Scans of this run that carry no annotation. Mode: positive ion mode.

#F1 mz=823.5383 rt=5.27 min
(349.2243 18)
(350.2281 3)
(365.2205 3)
(371.2119 6)
(372.2135 2)
(481.2901 5)
(495.2675 5)
(495.3010 5)
(496.3024 3)
(497.2838 100)
(498.2867 29)
(499.2927 9)
(500.2987 2)

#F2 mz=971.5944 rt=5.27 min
(184.0517 6)
(481.2885 17)
(482.2881 7)
(483.3009 8)
(495.2976 17)
(496.2678 4)
(496.3070 6)
(497.2850 100)
(498.2874 33)
(499.2906 9)
(499.3369 4)
(509.2451 8)
(510.2509 5)
(511.3003 14)
(513.2720 5)
(513.3087 5)
(514.2694 4)
(527.2941 10)

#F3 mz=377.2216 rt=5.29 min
(86.0677 6)
(105.0412 4)
(109.0720 5)
(128.9917 5)
(133.0760 8)
(135.0921 4)
(155.0631 5)
(157.0775 5)
(235.1111 6)
(237.1465 5)
(238.1031 5)
(263.1357 4)
(313.1637 7)
(319.2079 5)
(345.2023 6)
(349.2247 5)
(375.2049 5)
(377.2201 100)

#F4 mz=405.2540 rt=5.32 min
(95.0565 6)
(105.0431 9)
(119.0596 4)
(147.0930 4)
(183.0983 4)
(209.1124 6)
(221.1152 5)
(225.0291 7)
(225.1099 5)
(229.1048 5)
(340.2560 6)
(341.1978 100)
(342.2032 20)
(373.2236 17)
(374.2307 5)
(389.2767 4)
(403.2721 9)
(405.2542 24)

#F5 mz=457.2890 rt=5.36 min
(133.0771 21)
(161.0742 75)
(179.0867 32)
(187.0919 19)
(189.1084 35)
(203.0889 21)
(205.1033 23)
(225.1472 19)
(233.1003 20)
(251.1284 36)
(253.1425 18)
(269.1389 74)
(271.1550 26)
(287.1501 61)
(297.1353 43)
(315.1477 100)
(316.1506 27)
(333.1591 65)

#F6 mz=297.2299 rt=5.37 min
(67.0213 7)
(79.0231 8)
(81.0392 23)
(83.0549 6)
(93.0402 14)
(95.0564 32)
(97.0723 12)
(105.0422 5)
(107.0576 13)
(109.0740 20)
(121.0755 10)
(125.0708 7)
(135.0922 9)
(147.0923 9)
(169.1370 29)
(183.1176 100)
(184.1202 9)
(251.2217 15)

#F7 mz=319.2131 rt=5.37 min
(109.0790 6)
(123.0927 5)
(133.0744 7)
(135.0560 33)
(135.0904 8)
(147.0568 4)
(151.0862 5)
(159.0555 5)
(161.0732 8)
(163.0882 5)
(177.1067 13)
(184.1190 5)
(185.1108 4)
(195.0591 4)
(211.0492 4)
(249.0291 5)
(263.1503 10)
(319.2121 100)

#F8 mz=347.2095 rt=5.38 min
(81.0380 4)
(93.0395 5)
(95.0546 5)
(109.0744 5)
(119.0598 4)
(131.0552 3)
(135.0544 10)
(137.0707 5)
(139.0508 3)
(162.0796 4)
(165.0705 10)
(177.1053 6)
(225.0597 3)
(295.1461 3)
(319.2122 8)
(329.2019 3)
(345.1985 4)
(347.2090 100)

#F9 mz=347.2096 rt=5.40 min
(69.0412 5)
(93.0425 8)
(97.0368 11)
(107.0580 6)
(109.0366 5)
(133.0403 7)
(145.0785 5)
(147.0187 6)
(147.0602 7)
(153.0637 6)
(159.0932 11)
(161.0728 9)
(165.0677 7)
(169.0824 5)
(207.0866 5)
(319.2146 6)
(345.2292 7)
(347.2097 100)

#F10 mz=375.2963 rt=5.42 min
(157.0788 36)
(195.0980 24)
(197.1122 12)
(207.0975 11)
(208.1055 19)
(209.1131 31)
(210.1201 11)
(211.1304 17)
(221.1160 13)
(222.1229 10)
(223.1304 30)
(234.1230 17)
(235.1318 54)
(236.1363 16)
(249.1477 70)
(250.1555 69)
(251.1637 40)
(375.2961 100)

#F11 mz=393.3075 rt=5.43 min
(157.0785 52)
(195.0974 34)
(207.0967 20)
(208.1051 18)
(209.1141 33)
(211.1292 21)
(222.1215 17)
(223.1302 32)
(234.1227 20)
(235.1317 56)
(236.1363 20)
(249.1482 100)
(250.1550 65)
(251.1624 47)
(291.1426 17)
(375.2958 87)
(376.2986 23)
(391.2369 39)

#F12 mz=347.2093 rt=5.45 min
(82.0454 3)
(109.0387 2)
(111.0526 3)
(163.0550 3)
(205.0640 3)
(248.1215 2)
(277.1289 2)
(347.2096 100)

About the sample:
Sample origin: Gomphus clavatus
Acquired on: impact HD
Setting: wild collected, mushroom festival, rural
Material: mushroom fruiting body tissue
Extract: methanol
Project: Mount Pisgah Mushrooms 2019 Samples
Keywords: Mushrooms, Mount Pisgah
